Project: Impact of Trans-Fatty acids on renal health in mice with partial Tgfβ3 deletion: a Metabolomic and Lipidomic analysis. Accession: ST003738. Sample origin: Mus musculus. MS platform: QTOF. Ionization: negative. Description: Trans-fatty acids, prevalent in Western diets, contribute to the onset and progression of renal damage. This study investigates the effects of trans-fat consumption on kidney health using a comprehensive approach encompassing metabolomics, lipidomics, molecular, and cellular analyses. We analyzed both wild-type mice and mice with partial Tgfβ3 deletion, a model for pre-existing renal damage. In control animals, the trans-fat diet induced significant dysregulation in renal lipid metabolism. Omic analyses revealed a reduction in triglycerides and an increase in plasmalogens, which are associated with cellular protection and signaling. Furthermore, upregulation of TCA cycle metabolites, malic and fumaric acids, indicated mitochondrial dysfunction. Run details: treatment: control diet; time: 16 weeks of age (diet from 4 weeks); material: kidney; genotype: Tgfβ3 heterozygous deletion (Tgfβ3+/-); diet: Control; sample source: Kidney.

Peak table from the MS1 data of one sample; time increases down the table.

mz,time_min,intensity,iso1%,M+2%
785.410,3.10,3.5e3,49,-
757.381,3.10,1.8e3,-,-
712.434,3.11,2.4e3,41,-
713.354,3.11,2.4e3,50,-
534.320,3.13,2.5e3,-,-
931.537,3.13,1.9e3,-,-
622.371,3.15,3.8e3,35,-
466.295,3.15,3.5e3,33,-
413.194,3.15,1.4e3,-,-
730.422,3.15,1.3e3,-,-
678.396,3.16,2.9e3,39,-
504.271,3.16,1.5e3,-,-
536.207,3.16,1.3e3,-,-
581.208,3.16,1.2e3,-,-
582.377,3.18,3.9e3,35,-
702.398,3.18,3.0e3,-,-
614.348,3.18,2.7e3,33,-
550.351,3.18,2.5e3,-,-
711.392,3.18,1.4e3,-,-
510.284,3.18,1.4e3,-,-
604.325,3.20,3.6e3,34,-
365.237,3.20,2.7e3,-,-
662.348,3.20,1.9e3,-,-
632.359,3.20,1.8e3,-,-
629.384,3.20,1.4e3,-,-
438.298,3.21,5.2e3,30,-
390.268,3.21,2.1e3,-,-
432.182,3.21,2.0e3,-,-
683.344,3.21,1.6e3,-,-
766.429,3.21,1.4e3,-,-
790.443,3.21,1.3e3,-,-
464.164,3.23,5.4e3,-,-
760.438,3.23,3.6e3,45,-
417.241,3.23,1.7e3,-,-
740.430,3.23,1.6e3,-,-
703.401,3.23,1.5e3,-,-
542.180,3.23,1.4e3,-,-
472.197,3.23,1.2e3,-,-
786.452,3.23,1.2e3,-,-
554.346,3.25,4.7e3,30,-
419.240,3.25,4.3e3,-,-
697.360,3.25,3.7e3,47,-
624.387,3.25,2.4e3,-,-
262.859,3.25,1.1e3,-,-
656.411,3.26,3.3e3,38,-
722.422,3.26,2.9e3,56,-
738.429,3.26,2.8e3,-,-
524.335,3.26,1.8e3,-,-
826.476,3.26,1.5e3,-,-
750.431,3.26,1.2e3,-,-
653.301,3.26,1.2e3,-,-
700.434,3.28,2.7e3,39,-
660.388,3.28,2.4e3,-,-
338.270,3.28,1.2e3,-,-
281.965,3.28,1.1e3,-,-
618.342,3.30,5.7e3,44,-
604.360,3.30,4.7e3,43,-
602.345,3.30,4.4e3,35,-
698.237,3.30,2.3e3,-,-
667.306,3.30,2.1e3,42,-
504.309,3.30,1.7e3,-,-
699.243,3.30,1.6e3,-,-
235.925,3.30,1.3e3,-,-
294.994,3.31,4.8e3,-,-
562.316,3.31,3.0e3,-,-
295.993,3.31,1.5e3,-,-
724.430,3.33,2.1e3,43,-
184.950,3.33,2.0e3,-,-
218.869,3.33,1.1e3,-,-
704.411,3.35,2.9e3,-,-
616.361,3.35,2.1e3,-,-
695.423,3.35,1.1e3,-,-
711.416,3.36,3.1e3,57,-
671.274,3.36,1.6e3,-,-
295.228,3.36,1.5e3,-,-
563.320,3.36,1.2e3,-,-
728.418,3.38,1.2e3,-,-
361.198,3.38,1.2e3,-,-
415.192,3.40,5.1e3,30,-
387.197,3.40,3.7e3,-,-
253.218,3.40,3.7e3,-,-
444.146,3.40,2.9e3,32,-
694.422,3.40,2.8e3,-,-
546.320,3.40,2.7e3,38,-
592.201,3.40,2.6e3,50,-
401.213,3.40,2.6e3,-,-
363.195,3.40,2.1e3,-,-
297.243,3.40,2.0e3,-,-
479.190,3.40,1.6e3,-,-
389.119,3.40,1.2e3,-,-
524.206,3.40,1.2e3,-,-
321.208,3.40,1.2e3,-,-
430.167,3.41,4.0e3,-,-
399.148,3.41,3.9e3,32,-
708.411,3.41,3.0e3,-,-
818.482,3.41,1.7e3,-,-
449.268,3.41,1.3e3,-,-
464.163,3.43,5.6e3,33,37
648.387,3.43,3.1e3,40,-
542.178,3.43,1.6e3,-,-
401.161,3.43,1.6e3,-,-
409.263,3.43,1.4e3,-,-
419.240,3.45,5.6e3,24,-
726.451,3.45,2.3e3,45,-
705.415,3.45,1.6e3,-,-
728.424,3.45,1.5e3,-,-
472.196,3.45,1.3e3,-,-
454.135,3.45,1.2e3,-,-
592.362,3.46,5.5e3,40,-
634.373,3.46,4.6e3,-,-
640.381,3.46,2.7e3,-,-
594.372,3.46,2.4e3,41,-
792.462,3.46,2.3e3,51,-
906.532,3.46,2.0e3,-,-
686.419,3.46,1.9e3,39,-
548.334,3.46,1.4e3,-,-
709.413,3.46,1.2e3,-,-
825.443,3.48,3.1e3,-,-
680.405,3.48,1.6e3,-,-
548.297,3.48,1.3e3,-,-
732.438,3.50,1.8e3,-,-
574.351,3.51,1.8e3,-,-
320.887,3.51,1.1e3,-,-
511.305,3.53,2.6e3,34,-
576.333,3.55,2.7e3,34,-
607.380,3.55,2.4e3,-,-
740.442,3.55,1.8e3,43,-
620.389,3.55,1.4e3,-,-
530.288,3.55,1.4e3,-,-
127.870,3.56,1.7e3,-,-
572.336,3.56,1.5e3,-,-
714.405,3.56,1.2e3,-,-
176.979,3.56,1.2e3,-,-
905.519,3.56,1.1e3,-,-
152.979,3.58,2.4e3,-,-
650.397,3.58,2.4e3,-,-
618.374,3.58,1.8e3,-,-
766.446,3.58,1.7e3,39,-
816.469,3.58,1.6e3,-,-
716.413,3.60,3.7e3,-,-
684.442,3.60,2.0e3,-,-
562.349,3.60,1.8e3,-,-
682.421,3.60,1.6e3,-,-
628.364,3.61,5.4e3,33,-
771.394,3.61,2.5e3,52,-
754.448,3.61,2.4e3,35,-
580.325,3.61,1.9e3,-,-
630.375,3.61,1.7e3,-,-
606.340,3.61,1.3e3,-,-
884.512,3.61,1.2e3,-,-
739.368,3.63,4.6e3,48,-
608.321,3.63,2.3e3,33,-
550.351,3.63,2.0e3,-,-
904.520,3.63,1.8e3,-,-
774.451,3.63,1.7e3,54,-
820.492,3.63,1.3e3,-,-
560.336,3.63,1.2e3,-,-
498.213,3.65,3.5e3,36,-
401.291,3.65,3.2e3,-,-
564.206,3.65,2.1e3,-,-
550.191,3.65,1.8e3,-,-
718.419,3.65,1.7e3,-,-
173.871,3.65,1.5e3,-,-
908.545,3.65,1.4e3,-,-
304.913,3.65,1.2e3,-,-
114.949,3.65,1.2e3,-,-
725.387,3.66,4.4e3,52,-
568.196,3.66,3.3e3,30,-
480.150,3.66,3.2e3,31,68
696.385,3.66,1.7e3,-,-
535.253,3.66,1.4e3,-,-
646.138,3.66,1.3e3,-,-
338.875,3.68,1.3e3,-,-
644.319,3.68,1.2e3,-,-
710.393,3.70,3.6e3,48,-
728.410,3.70,1.8e3,-,-
458.198,3.70,1.8e3,-,-
717.416,3.70,1.5e3,-,-
914.539,3.71,3.8e3,-,-
564.331,3.71,2.9e3,-,-
750.399,3.71,1.5e3,-,-
850.497,3.71,1.5e3,-,-
723.374,3.73,1.9e3,-,-
749.441,3.73,1.3e3,-,-
658.373,3.75,1.3e3,-,-
623.217,3.76,4.9e3,-,-
152.995,3.76,2.4e3,-,-
723.270,3.76,1.5e3,-,-
546.282,3.78,5.4e3,33,-
624.223,3.78,3.9e3,-,-
588.332,3.78,2.9e3,34,-
678.361,3.78,2.5e3,41,-
915.542,3.78,2.2e3,-,-
724.275,3.78,2.1e3,-,-
772.432,3.78,1.6e3,-,-
648.222,3.78,1.3e3,-,-
625.231,3.80,5.2e3,38,-
463.209,3.80,3.3e3,-,-
596.279,3.80,3.2e3,37,-
570.279,3.80,3.2e3,37,-
